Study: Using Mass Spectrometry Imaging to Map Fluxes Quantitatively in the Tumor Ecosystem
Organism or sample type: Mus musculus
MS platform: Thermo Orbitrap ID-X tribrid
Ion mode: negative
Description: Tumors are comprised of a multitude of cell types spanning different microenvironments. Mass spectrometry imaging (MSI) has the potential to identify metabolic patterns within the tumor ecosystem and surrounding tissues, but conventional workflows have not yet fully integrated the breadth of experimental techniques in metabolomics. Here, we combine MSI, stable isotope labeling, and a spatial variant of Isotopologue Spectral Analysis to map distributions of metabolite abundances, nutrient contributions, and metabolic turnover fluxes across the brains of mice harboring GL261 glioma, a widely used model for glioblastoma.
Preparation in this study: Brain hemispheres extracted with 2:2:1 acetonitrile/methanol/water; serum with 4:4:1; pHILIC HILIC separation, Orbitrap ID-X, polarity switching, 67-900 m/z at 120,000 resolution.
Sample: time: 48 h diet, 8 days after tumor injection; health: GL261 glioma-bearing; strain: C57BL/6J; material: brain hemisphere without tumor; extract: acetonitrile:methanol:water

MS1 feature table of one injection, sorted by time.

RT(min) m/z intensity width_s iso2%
7.53 92.034 1.1e4 15 -
7.53 242.052 8.5e3 10 -
7.53 116.927 5.8e3 9 -
7.53 276.895 5.1e3 21 -
7.53 312.891 4.8e3 25 -
7.53 118.918 4.5e3 44 -
7.53 119.035 3.4e3 10 -
7.53 205.035 3.0e3 15 -
7.53 150.059 2.1e3 8 -
7.53 292.043 2.0e3 10 -
7.53 207.011 1.8e3 12 -
7.53 235.913 1.7e3 19 -
7.56 93.001 2.7e4 17 -
7.56 134.047 1.2e4 15 -
7.56 87.009 7.5e3 21 -
7.56 191.020 7.2e3 15 -
7.56 296.056 6.9e3 12 -
7.56 154.062 6.8e3 17 -
7.56 75.962 6.5e3 15 -
7.56 179.019 6.2e3 8 -
7.56 172.001 6.2e3 12 -
7.56 123.902 5.2e3 20 -
7.56 98.025 4.2e3 24 -
7.56 117.929 3.9e3 15 -
7.56 291.040 3.5e3 8 -
7.56 147.030 3.5e3 15 -
7.56 294.050 3.4e3 10 -
7.56 145.014 3.3e3 15 -
7.56 293.047 3.2e3 10 -
7.56 196.929 3.1e3 37 -
7.56 125.900 3.0e3 27 -
7.56 170.997 2.9e3 26 -
7.56 159.965 2.8e3 19 -
7.56 295.053 2.5e3 10 -
7.56 149.045 2.5e3 8 -
7.56 107.934 2.4e3 13 -
7.56 168.991 2.2e3 8 -
7.56 140.917 2.2e3 27 -
7.56 289.033 2.1e3 10 -
7.56 314.890 2.1e3 21 -
